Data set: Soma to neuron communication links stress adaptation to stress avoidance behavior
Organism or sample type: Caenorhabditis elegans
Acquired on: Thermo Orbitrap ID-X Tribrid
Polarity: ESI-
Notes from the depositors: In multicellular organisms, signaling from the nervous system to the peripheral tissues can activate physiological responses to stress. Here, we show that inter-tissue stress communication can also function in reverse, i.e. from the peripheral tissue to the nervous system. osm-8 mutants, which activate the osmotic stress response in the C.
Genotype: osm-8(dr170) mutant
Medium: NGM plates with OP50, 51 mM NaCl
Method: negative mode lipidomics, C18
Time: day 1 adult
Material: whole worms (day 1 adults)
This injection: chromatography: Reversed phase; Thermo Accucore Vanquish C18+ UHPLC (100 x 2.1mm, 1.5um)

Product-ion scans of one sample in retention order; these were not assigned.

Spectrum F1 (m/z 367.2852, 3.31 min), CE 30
[323.2996,100] [100.9177,80]

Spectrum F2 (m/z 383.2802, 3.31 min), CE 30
[159.0852,100] [59.0139,79] [309.0627,69] [314.0992,68] [329.7261,65] [299.1674,64]

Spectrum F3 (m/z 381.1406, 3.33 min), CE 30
[159.0847,100] [91.0224,28] [299.2032,23] [57.9429,8]

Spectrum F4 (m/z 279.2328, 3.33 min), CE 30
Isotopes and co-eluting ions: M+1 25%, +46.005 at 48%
[279.2328,100] [202.9398,8]

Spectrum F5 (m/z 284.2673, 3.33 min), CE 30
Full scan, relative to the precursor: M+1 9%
[284.2674,100] [52.3189,10] [96.4563,8] [73.1423,8]

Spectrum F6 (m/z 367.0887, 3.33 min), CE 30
[367.0883,100] [351.0598,31] [323.2940,17] [354.8868,16] [67.0798,14]

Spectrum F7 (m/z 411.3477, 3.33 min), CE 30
[59.0137,100] [175.9381,37] [393.3305,34] [59.0799,33] [184.2030,32] [387.3838,31] [223.9072,31]

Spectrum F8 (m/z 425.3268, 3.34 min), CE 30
[425.3235,100] [174.1988,15] [249.0941,13] [97.9845,12]

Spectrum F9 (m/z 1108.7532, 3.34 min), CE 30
[506.3284,100] [513.3716,95] [288.2944,46] [281.2487,44] [1000.8295,43] [986.4771,38] [275.7459,36] [132.1274,32]

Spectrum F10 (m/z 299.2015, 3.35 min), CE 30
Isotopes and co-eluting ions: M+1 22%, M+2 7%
[299.2014,100] [217.0032,4] [87.0088,3] [59.0137,1] [147.1778,1] [57.0348,1]

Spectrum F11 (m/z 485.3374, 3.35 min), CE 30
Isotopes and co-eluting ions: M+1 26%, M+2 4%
[288.2924,100] [485.3389,17] [196.0372,11] [289.2971,6] [59.0138,5] [288.2505,3] [134.9087,2] [288.2627,1]

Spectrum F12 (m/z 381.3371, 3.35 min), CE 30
[381.3398,100] [159.0845,42] [299.2022,18] [91.0222,16] [217.0027,8] [59.0139,6] [316.6970,5] [350.3044,4] [159.8938,4] [168.1572,4]

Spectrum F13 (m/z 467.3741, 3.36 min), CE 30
[467.3798,100] [61.9884,28] [229.2876,19] [124.4416,18] [91.6081,18] [52.7718,17] [148.6046,17] [97.3439,17] [52.7991,16]

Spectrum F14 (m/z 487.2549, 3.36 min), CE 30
[59.0139,100] [290.2993,83] [87.0086,51] [151.9300,47] [101.9681,45]

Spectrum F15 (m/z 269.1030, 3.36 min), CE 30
[249.2795,100]

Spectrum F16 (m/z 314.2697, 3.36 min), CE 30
[59.0140,100] [87.0090,55] [308.2035,32]

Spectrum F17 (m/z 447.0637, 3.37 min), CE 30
[225.0074,100] [59.0139,15] [65.2120,6] [193.5059,6] [127.2719,6] [205.4019,5] [55.3383,5] [90.5957,5]

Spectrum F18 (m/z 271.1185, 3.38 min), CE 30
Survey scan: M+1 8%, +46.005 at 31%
[271.1204,100] [87.0092,62] [59.0139,49] [97.0662,40] [69.0786,38]

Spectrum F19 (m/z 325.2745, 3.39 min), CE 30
[325.2783,100] [281.2139,21] [153.0107,20] [96.0494,15]

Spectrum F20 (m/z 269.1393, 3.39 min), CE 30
[72.9929,100]

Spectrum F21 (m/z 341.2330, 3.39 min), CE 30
[341.2307,100] [59.0139,87] [87.0089,58] [97.9900,54] [201.9816,53]

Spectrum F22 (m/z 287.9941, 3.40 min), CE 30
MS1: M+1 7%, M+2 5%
[59.0138,100] [227.9740,18] [203.9752,8] [62.0677,5]

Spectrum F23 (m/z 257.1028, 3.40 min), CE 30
[257.1046,100] [87.0091,72] [153.0933,53] [59.0140,49] [213.1140,42] [155.0720,40]

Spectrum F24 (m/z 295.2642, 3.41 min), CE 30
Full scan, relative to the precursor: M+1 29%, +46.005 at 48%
[295.2655,100] [76.0514,13] [167.0085,12] [151.0503,11]

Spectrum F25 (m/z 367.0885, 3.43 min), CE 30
[367.0898,100] [323.2578,15] [114.0379,15] [336.6696,15] [137.0183,14]

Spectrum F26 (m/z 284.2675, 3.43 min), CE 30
[284.2672,100] [59.0140,15] [146.9200,7]

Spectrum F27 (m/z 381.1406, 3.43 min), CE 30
[159.0847,100] [182.2110,63]

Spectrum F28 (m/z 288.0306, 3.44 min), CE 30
[59.0138,100] [227.9743,14] [203.9738,14]

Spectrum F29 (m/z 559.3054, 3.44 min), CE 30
[281.2485,100] [559.3029,82] [478.2943,23] [248.1540,18] [360.2396,16] [278.8807,16] [113.0609,16] [376.8068,15] [61.9879,15]

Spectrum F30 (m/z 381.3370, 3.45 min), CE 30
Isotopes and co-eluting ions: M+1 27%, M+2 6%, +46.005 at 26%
[381.3400,100] [101.4137,4] [143.4631,4]

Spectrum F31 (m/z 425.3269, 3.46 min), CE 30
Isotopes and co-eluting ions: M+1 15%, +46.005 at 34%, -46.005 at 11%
[425.3231,100] [407.3180,22] [304.8224,19] [409.6523,17] [304.9638,15]

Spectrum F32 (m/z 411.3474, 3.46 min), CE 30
[411.3518,100] [59.0140,29] [79.9435,10] [130.8838,8] [141.0178,7]

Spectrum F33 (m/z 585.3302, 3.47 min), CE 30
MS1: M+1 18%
[281.2494,100] [519.0292,85] [145.0492,83] [62.0639,80] [558.3209,79] [143.8978,78] [213.9667,71]

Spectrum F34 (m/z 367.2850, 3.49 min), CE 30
[367.3246,100] [367.2832,88] [367.0909,72] [367.2365,27]

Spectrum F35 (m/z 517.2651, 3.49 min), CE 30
[284.9755,100] [59.0138,88] [87.0090,46] [112.9868,32] [56.0093,30] [349.9508,29] [102.0267,26]

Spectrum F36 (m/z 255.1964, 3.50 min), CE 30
[255.2336,100] [255.1978,21] [255.1638,2] [255.1255,1]

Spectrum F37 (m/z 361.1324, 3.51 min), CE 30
[361.1331,100] [59.0138,66] [301.1661,16] [57.0345,13] [270.2458,8]

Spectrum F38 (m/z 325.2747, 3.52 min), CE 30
[325.2793,100] [59.0137,14] [95.0970,13] [221.1295,13] [139.0759,12]

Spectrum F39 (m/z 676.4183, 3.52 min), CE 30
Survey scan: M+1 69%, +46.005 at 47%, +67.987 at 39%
[281.2495,100] [187.0982,79] [111.0813,54] [100.9335,41] [97.0659,41] [296.6829,35] [388.2015,33] [183.0135,33]

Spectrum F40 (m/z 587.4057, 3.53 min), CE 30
[288.2924,100] [513.3707,49] [113.0611,9] [224.0697,9] [569.1493,9] [128.1435,8] [225.0537,8] [281.2484,7] [288.3291,7]

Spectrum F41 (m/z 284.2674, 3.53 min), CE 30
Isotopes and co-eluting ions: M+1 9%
[284.2687,100] [59.0138,15] [87.0088,12] [107.1244,9] [270.0483,9] [129.1470,8]

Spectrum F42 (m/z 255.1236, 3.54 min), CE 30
[50.9262,100]

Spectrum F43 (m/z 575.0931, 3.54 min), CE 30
[284.9744,100] [353.0356,39] [61.9885,10] [283.2643,9] [504.1487,8] [442.8617,7] [77.9294,7] [63.9964,7]

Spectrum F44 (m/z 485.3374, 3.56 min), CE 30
[288.2929,100] [59.0139,25] [485.3397,12] [196.0368,9] [148.8071,7] [396.9697,7] [63.0427,6] [60.9148,6] [128.0214,6]

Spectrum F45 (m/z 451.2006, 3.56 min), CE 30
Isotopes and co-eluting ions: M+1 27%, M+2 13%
[219.0516,100] [391.1786,61] [59.0139,11] [206.0760,6] [61.9884,6] [84.1042,5] [50.9200,5] [93.8807,5]

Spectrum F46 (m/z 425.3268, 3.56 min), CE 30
[425.3206,100] [59.0141,30] [61.9883,17] [241.7791,12]

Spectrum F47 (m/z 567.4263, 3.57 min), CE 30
[269.2479,100] [494.3264,71] [284.9752,19] [319.8056,17]

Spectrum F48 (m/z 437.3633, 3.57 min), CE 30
[59.0137,100] [437.3695,94] [163.0347,31] [61.9884,18]

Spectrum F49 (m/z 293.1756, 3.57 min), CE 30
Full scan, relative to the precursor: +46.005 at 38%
[293.1782,100] [249.1855,62] [59.0137,58] [127.0397,44]

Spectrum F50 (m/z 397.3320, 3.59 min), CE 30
[397.3362,100] [59.0140,18] [301.2197,17] [379.3228,15] [199.8696,11]

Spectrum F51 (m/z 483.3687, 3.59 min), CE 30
[483.3758,100] [59.0137,72] [423.3854,44] [121.0298,34] [78.9417,26]

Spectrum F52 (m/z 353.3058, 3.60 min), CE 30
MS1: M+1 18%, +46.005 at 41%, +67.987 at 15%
[87.0091,100] [57.0115,64]

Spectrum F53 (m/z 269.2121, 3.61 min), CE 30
[269.2129,100] [267.0316,7]

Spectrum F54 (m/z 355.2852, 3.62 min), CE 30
[355.2805,100] [59.0139,35] [189.9622,18] [259.9258,15]

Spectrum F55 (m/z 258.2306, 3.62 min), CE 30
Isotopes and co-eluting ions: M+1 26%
[87.0090,100] [59.0138,49] [249.2665,42] [128.9660,35] [178.0016,34] [162.0887,32]

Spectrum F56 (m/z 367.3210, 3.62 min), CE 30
[367.3258,100] [323.2967,33] [209.9742,23] [326.2520,22] [321.2188,21] [341.3079,20] [207.8010,20] [228.9989,20]

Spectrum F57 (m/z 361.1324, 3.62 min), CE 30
[361.1327,100] [59.0139,80] [180.1999,20] [319.8186,19] [73.0296,19]

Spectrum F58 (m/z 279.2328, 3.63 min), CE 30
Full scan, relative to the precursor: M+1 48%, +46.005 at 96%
[279.2327,100] [121.0307,10] [226.5641,8] [74.1899,8] [213.8047,8] [107.6043,8] [152.2386,7]

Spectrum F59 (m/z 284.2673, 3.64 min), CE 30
[284.2667,100] [59.0139,13] [53.0782,8]

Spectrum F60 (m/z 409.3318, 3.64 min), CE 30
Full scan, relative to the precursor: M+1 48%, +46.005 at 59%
[409.3347,100] [365.3487,14] [391.3230,14] [350.1964,9] [87.0080,9]
